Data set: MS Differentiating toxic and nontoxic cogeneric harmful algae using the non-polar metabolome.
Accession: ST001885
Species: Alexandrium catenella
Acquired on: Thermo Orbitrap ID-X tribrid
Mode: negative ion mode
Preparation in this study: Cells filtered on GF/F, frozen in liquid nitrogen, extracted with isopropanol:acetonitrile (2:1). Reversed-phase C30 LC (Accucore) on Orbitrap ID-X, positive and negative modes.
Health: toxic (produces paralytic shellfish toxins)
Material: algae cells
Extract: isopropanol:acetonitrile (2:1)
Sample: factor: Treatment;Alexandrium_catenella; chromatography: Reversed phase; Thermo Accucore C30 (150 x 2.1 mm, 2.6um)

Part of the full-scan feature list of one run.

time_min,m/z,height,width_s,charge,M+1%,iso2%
3.85,786.565,9.0e4,6,-,-,-
3.86,793.559,5.0e5,9,1,65,14
3.86,1544.161,2.1e5,4,1,93,66
3.86,597.452,1.8e5,4,1,61,-
3.86,538.449,1.6e5,6,-,-,-
3.86,1713.184,1.5e5,8,1,98,-
3.86,716.487,1.3e5,5,-,-,-
3.86,785.578,1.1e5,5,1,49,-
3.86,539.452,9.2e4,5,-,-,-
3.87,1519.086,1.8e5,4,1,79,38
3.88,591.416,1.1e5,4,-,-,-
3.89,776.517,1.3e5,3,1,48,-
3.89,730.503,1.2e5,4,-,-,-
3.89,619.375,1.2e5,3,-,-,-
3.89,809.562,9.5e4,6,-,-,-
3.90,631.334,2.7e5,5,1,33,-
3.90,1670.209,1.9e5,3,1,62,63
3.90,586.331,1.7e5,3,-,-,-
3.90,746.543,1.6e5,5,1,54,-
3.90,1772.225,1.4e5,3,1,109,61
3.90,731.505,1.1e5,4,-,-,-
3.91,983.503,4.3e5,5,1,66,-
3.91,795.519,2.8e5,3,-,-,-
3.91,1543.084,2.7e5,4,1,129,98
3.91,637.516,1.6e5,6,1,35,-
3.91,926.621,1.2e5,4,-,-,-
3.91,958.574,9.6e4,4,-,-,-
3.92,639.495,5.2e5,4,1,47,11
3.92,808.559,1.7e5,6,-,-,-
3.93,770.579,3.1e5,4,1,46,-
3.93,664.440,2.0e5,3,-,-,-
3.94,1615.128,2.2e5,3,1,86,61
3.94,736.493,1.6e5,4,1,53,-
3.94,796.522,1.5e5,4,1,47,-
3.94,817.515,1.2e5,3,1,70,-
3.95,795.527,4.4e5,5,1,58,16
3.95,765.488,4.1e5,5,1,38,-
3.95,793.514,2.7e5,5,-,-,-
3.95,1560.027,2.4e5,3,1,103,57
3.95,469.402,1.9e5,3,-,-,-
